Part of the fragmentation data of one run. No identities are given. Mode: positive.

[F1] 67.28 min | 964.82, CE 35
strong (>30%): 820.19 847.46 859.19 894.00
medium (5-30%): 537.24 646.21 764.22 928.30 945.35

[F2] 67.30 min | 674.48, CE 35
strong (>30%): 656.16 674.57
medium (5-30%): 235.19 297.09 320.88 322.02 326.93 354.23 366.81 497.21 499.56 537.41 550.00 562.25 603.71 610.77 613.42 628.05 638.47 654.46 657.42 665.00

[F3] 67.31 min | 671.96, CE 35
strong (>30%): 191.08 206.99 236.85 265.28 279.15 306.78 473.38 513.07 531.33 556.58 598.64 599.47 625.29 627.43 628.14 635.18 652.87 653.71 654.75 663.28 668.17
medium (5-30%): 671.69

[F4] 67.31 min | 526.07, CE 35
strong (>30%): 283.06 367.09 385.07 507.20 508.38
medium (5-30%): 176.73 205.35 206.11 221.03 243.34 255.66 309.12 350.74 355.75 386.31 437.55 442.38 450.80 463.14 467.76 479.17 525.72

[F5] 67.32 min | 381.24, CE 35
strong (>30%): 308.29 363.20
medium (5-30%): 311.26 321.20 323.20 364.22
weak (<5%): 173.06 233.18 253.06 339.30 353.20 371.97

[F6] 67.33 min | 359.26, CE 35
strong (>30%): 341.26
medium (5-30%): 132.95 251.26 313.24 323.31
weak (<5%): 265.18

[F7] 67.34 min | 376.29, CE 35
strong (>30%): 305.33 326.97 340.64 341.29 358.04 359.10
medium (5-30%): 122.96 149.02 152.99 175.07 197.90 268.30 285.02 287.39 308.28 313.29 331.20 334.95 345.05 352.79 366.90 368.21

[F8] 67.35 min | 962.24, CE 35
strong (>30%): 572.25 943.76
medium (5-30%): 915.73

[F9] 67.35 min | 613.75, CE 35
strong (>30%): 253.16 269.21 307.27 309.42 349.54 369.46 455.15 509.23 513.51 568.22 582.48 595.22 596.63
medium (5-30%): 199.22 306.58 339.90 347.51 429.35 517.32 566.78 577.55 592.97

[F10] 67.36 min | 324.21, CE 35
strong (>30%): 268.09 269.13 307.08
medium (5-30%): 247.22
weak (<5%): 266.87

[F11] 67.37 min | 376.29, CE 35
strong (>30%): 305.36 327.11 335.07 341.27 358.31 359.25
medium (5-30%): 112.94 132.91 153.12 169.07 189.13 194.02 207.02 231.13 271.11 273.13 275.14 277.32 308.38 331.22 340.26 361.11

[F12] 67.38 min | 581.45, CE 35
strong (>30%): 563.16 564.12
medium (5-30%): 201.05 323.19 325.26 331.23 351.10 374.54 393.07 395.76 399.13 409.45 417.80 458.66 479.21 519.47 521.24 524.28 535.73 540.15 546.27 549.87

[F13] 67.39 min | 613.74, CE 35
strong (>30%): 203.89 349.20 353.29 357.25 397.40 415.34 431.30 454.78 456.38 499.93 543.55 546.52 554.09 567.42 595.41 596.36
medium (5-30%): 263.16 365.28 525.30 559.78 569.07 572.44

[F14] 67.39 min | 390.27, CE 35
strong (>30%): 341.20
medium (5-30%): 355.04 359.18 372.22 373.07
weak (<5%): 128.99 295.05 314.33 337.04 358.13 380.86

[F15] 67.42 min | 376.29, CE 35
strong (>30%): 308.33 327.33 334.73 341.26 357.95 359.06
medium (5-30%): 113.03 127.21 136.93 192.99 209.21 251.78 269.09 282.12 305.31 313.20 314.64 335.60 340.05 348.14 349.22 355.48

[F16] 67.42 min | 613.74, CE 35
strong (>30%): 298.33 307.46 454.93 568.47 569.40 578.00 595.12 596.39
medium (5-30%): 281.25 305.48 306.24 308.36 327.20 369.28 381.41 383.23 532.38 540.05 566.60 567.35 571.31 613.75

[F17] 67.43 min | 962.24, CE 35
strong (>30%): 710.31 731.46 771.80 880.60 897.61
medium (5-30%): 715.87 883.95 925.81

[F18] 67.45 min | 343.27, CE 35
strong (>30%): 325.21
weak (<5%): 307.14

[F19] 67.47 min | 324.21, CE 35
strong (>30%): 268.18 269.17
medium (5-30%): 307.24
weak (<5%): 247.27 306.38

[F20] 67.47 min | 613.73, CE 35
strong (>30%): 283.05 307.26 349.39 367.30 397.07 455.27 481.42 509.39 567.17 595.46 596.90 613.39
medium (5-30%): 297.17 305.08 306.39 337.27 342.89 383.08 473.25 553.48 569.43 578.24

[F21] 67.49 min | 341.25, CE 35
strong (>30%): 323.31
medium (5-30%): 247.13

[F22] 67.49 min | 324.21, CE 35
strong (>30%): 268.12
weak (<5%): 212.05

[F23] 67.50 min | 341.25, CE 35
strong (>30%): 325.22
weak (<5%): 307.16

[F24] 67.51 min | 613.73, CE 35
strong (>30%): 307.21 397.17 595.47
medium (5-30%): 177.25 213.71 293.28 305.91 349.31 369.44 371.25 455.36 473.01 483.53 538.13 539.64 544.09 549.18 551.40 569.93 589.88 592.90 599.75

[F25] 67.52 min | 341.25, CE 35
strong (>30%): 325.31
medium (5-30%): 307.28

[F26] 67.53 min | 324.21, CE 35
strong (>30%): 268.11
weak (<5%): 212.10

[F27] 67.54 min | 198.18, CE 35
strong (>30%): 68.83 80.80 82.84 92.93 94.92 96.93 106.91 120.98
medium (5-30%): 70.91 71.86 78.85 85.89 99.97 111.02 113.91 125.00 128.02 135.07 142.00 155.99 163.08 180.03

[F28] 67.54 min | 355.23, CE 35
strong (>30%): 313.81 337.31
medium (5-30%): 331.83 336.68
weak (<5%): 297.17 309.30 313.18 319.21

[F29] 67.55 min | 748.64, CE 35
strong (>30%): 387.36 563.04 719.21 729.93 748.67
medium (5-30%): 217.20 252.92 407.32 419.42 465.14 486.23 550.35 564.60 591.24 662.44 687.46 720.51 731.22 733.71

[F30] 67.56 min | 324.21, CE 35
strong (>30%): 268.09

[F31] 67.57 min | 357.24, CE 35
strong (>30%): 339.23
medium (5-30%): 321.21
weak (<5%): 245.28

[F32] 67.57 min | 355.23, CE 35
strong (>30%): 313.77 337.25
medium (5-30%): 331.61
weak (<5%): 319.31

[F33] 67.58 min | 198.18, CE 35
strong (>30%): 68.86 80.90 82.92 92.92 94.92 96.94 106.84 121.00
medium (5-30%): 70.89 71.85 78.88 85.84 99.95 108.89 110.87 113.91 124.93 128.01 134.91 155.92 163.17 180.01

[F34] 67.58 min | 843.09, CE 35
strong (>30%): 547.24 558.23 708.07 783.72 805.60 819.54 823.05 824.45 834.63
medium (5-30%): 313.25 333.72 693.41 787.31 807.22 825.34 833.42

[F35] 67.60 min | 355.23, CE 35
strong (>30%): 313.73 337.25
medium (5-30%): 309.21 331.58
weak (<5%): 261.12 267.02 319.25 327.15

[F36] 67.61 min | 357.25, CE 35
strong (>30%): 339.20
medium (5-30%): 321.19
weak (<5%): 315.82

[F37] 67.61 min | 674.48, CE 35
strong (>30%): 656.15 657.11
medium (5-30%): 281.18 307.26 333.97 336.41 382.23 433.28 459.06 517.39 521.31 555.10 617.40 628.05 638.00 641.34 651.62 657.79 659.22 663.91 664.99 674.79

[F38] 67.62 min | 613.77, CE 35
strong (>30%): 306.28 307.44 567.41 595.23 596.37
medium (5-30%): 319.58 327.22 343.29 349.22 350.24 353.30 379.35 381.23 397.12 413.91 435.06 455.22 473.23 535.27 541.14 600.59 613.71

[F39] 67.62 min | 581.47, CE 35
strong (>30%): 563.30 564.22 581.78
medium (5-30%): 250.84 319.35 353.52 371.20 375.31 377.31 408.83 413.32 457.20 483.24 509.26 520.16 521.15 523.61 535.11 537.15 545.29 547.41 572.98

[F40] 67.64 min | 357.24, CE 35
strong (>30%): 339.28
medium (5-30%): 315.77 321.30
weak (<5%): 263.18

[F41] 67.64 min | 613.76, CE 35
strong (>30%): 307.25 308.46 370.73 455.05 595.14 596.16 613.49
medium (5-30%): 305.32 306.38 311.25 327.22 340.07 349.53 369.11 371.34 421.12 427.42 428.95 457.82 516.26 521.46 578.40

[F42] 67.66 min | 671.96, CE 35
strong (>30%): 287.24 439.16 455.33 473.20 534.38 583.30 621.09 624.77 625.52 626.61 631.34 635.14 653.07 663.02
medium (5-30%): 335.40 340.00 351.09 412.36 413.40 425.05 512.74 654.72

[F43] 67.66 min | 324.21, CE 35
strong (>30%): 268.20 269.11 307.09
weak (<5%): 247.27 267.06 289.11

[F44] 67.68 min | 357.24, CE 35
strong (>30%): 341.15
medium (5-30%): 313.14 323.23
weak (<5%): 247.01 251.14 318.01 327.76 330.71 342.43

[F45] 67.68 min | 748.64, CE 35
strong (>30%): 531.28 611.97 660.31 702.31 715.81 716.89 730.31
medium (5-30%): 354.59 400.34 410.29 482.43 524.05 652.37 668.77 669.38 691.82 704.07 727.75 731.01

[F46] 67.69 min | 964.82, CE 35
strong (>30%): 872.28 919.98 946.27 947.17
medium (5-30%): 681.49 905.57 919.14 941.71 949.20

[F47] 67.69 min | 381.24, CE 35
strong (>30%): 308.33 363.26
weak (<5%): 233.22 281.11 335.04 353.38 364.36

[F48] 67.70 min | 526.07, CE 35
strong (>30%): 176.71 368.38 385.22 503.34 507.15 508.24 509.23 517.71
medium (5-30%): 221.14 291.08 301.17 308.95 327.35 367.25 375.24 414.21 424.10 480.49 483.21 484.65 486.87 509.84

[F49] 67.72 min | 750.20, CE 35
strong (>30%): 289.17 348.96 391.95 415.36 500.20 627.53 649.49 660.72 687.80 704.23 705.63 708.46 711.73 729.32 731.11 732.37
medium (5-30%): 231.47 268.04 377.99 449.02 636.38 663.57

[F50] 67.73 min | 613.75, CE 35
strong (>30%): 306.16 307.30 397.24 454.92 480.99 595.26 596.20
medium (5-30%): 279.24 327.11 338.95 349.29 371.13 394.08 411.45 415.41 496.26 539.49 556.92 567.60 568.75 577.52 592.95

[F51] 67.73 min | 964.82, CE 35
strong (>30%): 700.60 733.80 853.13 959.99
medium (5-30%): 947.25

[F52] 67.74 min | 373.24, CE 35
strong (>30%): 355.19
medium (5-30%): 200.72 279.24 285.20 311.66 326.97 332.17 337.30 345.99 353.71 355.99 364.32
weak (<5%): 123.11 172.87 235.09 281.24 335.19 338.15 343.11 349.72 371.14

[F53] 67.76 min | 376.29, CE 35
strong (>30%): 305.30 327.14 334.59 340.41 341.28 358.12 359.12
medium (5-30%): 112.93 126.83 177.16 194.99 213.08 227.23 274.82 277.52 291.80 295.02 302.41 307.28 308.48 311.11 344.95

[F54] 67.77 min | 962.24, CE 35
strong (>30%): 583.66 621.67 757.15 918.58 962.52
medium (5-30%): 938.14 943.31

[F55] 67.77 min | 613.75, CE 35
strong (>30%): 349.34 455.08 566.96 595.51
medium (5-30%): 223.09 267.12 283.27 305.32 306.36 307.35 308.32 373.51 397.12 402.40 415.09 446.09 502.31 514.91 531.65 594.45 604.70 613.86

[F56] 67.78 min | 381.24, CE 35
strong (>30%): 308.32 363.23
medium (5-30%): 323.16 335.42 345.12
weak (<5%): 178.96 269.19 339.20 339.96 364.34 371.73

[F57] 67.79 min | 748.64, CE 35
strong (>30%): 682.23 691.48 730.54 731.41
medium (5-30%): 259.32 443.47 463.38 493.12 504.36 516.13 673.82 678.15 680.01 690.00 695.12 702.15 703.59 705.67 724.77 728.07 748.66

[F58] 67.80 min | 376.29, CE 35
strong (>30%): 305.31 341.13 358.24 359.09
medium (5-30%): 110.74 112.80 126.89 152.88 157.20 181.08 213.15 239.17 248.96 265.43 276.21 308.26 309.26 314.01 327.17 330.21 334.86 367.80

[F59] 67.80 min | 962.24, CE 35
strong (>30%): 943.45 944.55
medium (5-30%): 324.21 447.59 520.49 609.13 680.45 718.13 836.18 926.13

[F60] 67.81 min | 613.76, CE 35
strong (>30%): 455.06 567.32 595.38
medium (5-30%): 208.02 265.01 307.43 308.43 309.38 351.57 353.32 357.17 361.06 385.12 396.71 399.26 400.33 414.83 415.48 439.51 505.40 581.33 613.54

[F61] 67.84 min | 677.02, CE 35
strong (>30%): 256.34 320.97 462.20 471.11 473.12 482.31 631.39 635.53 641.18 642.41 658.41 664.17
medium (5-30%): 351.21 352.92 363.30 410.94 414.97 478.18 491.02 603.49 659.16 660.59

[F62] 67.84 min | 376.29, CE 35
strong (>30%): 305.31 327.12 334.90 341.08 358.05 359.18
medium (5-30%): 169.05 263.11 271.17 273.21 288.28 308.32 310.20 311.21 330.16 331.14 332.02 333.18 334.08 336.04 345.07 347.43

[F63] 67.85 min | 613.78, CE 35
strong (>30%): 307.39 349.38 414.97 473.29 592.51 595.49 596.41
medium (5-30%): 265.26 305.52 351.48 409.35 427.30 433.00 455.45 476.20 514.62 517.56 529.48 553.35 567.54 578.28 590.58

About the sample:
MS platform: LTQ-FT (Thermo Fisher Scientific)
Sample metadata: blank or medium control
Study: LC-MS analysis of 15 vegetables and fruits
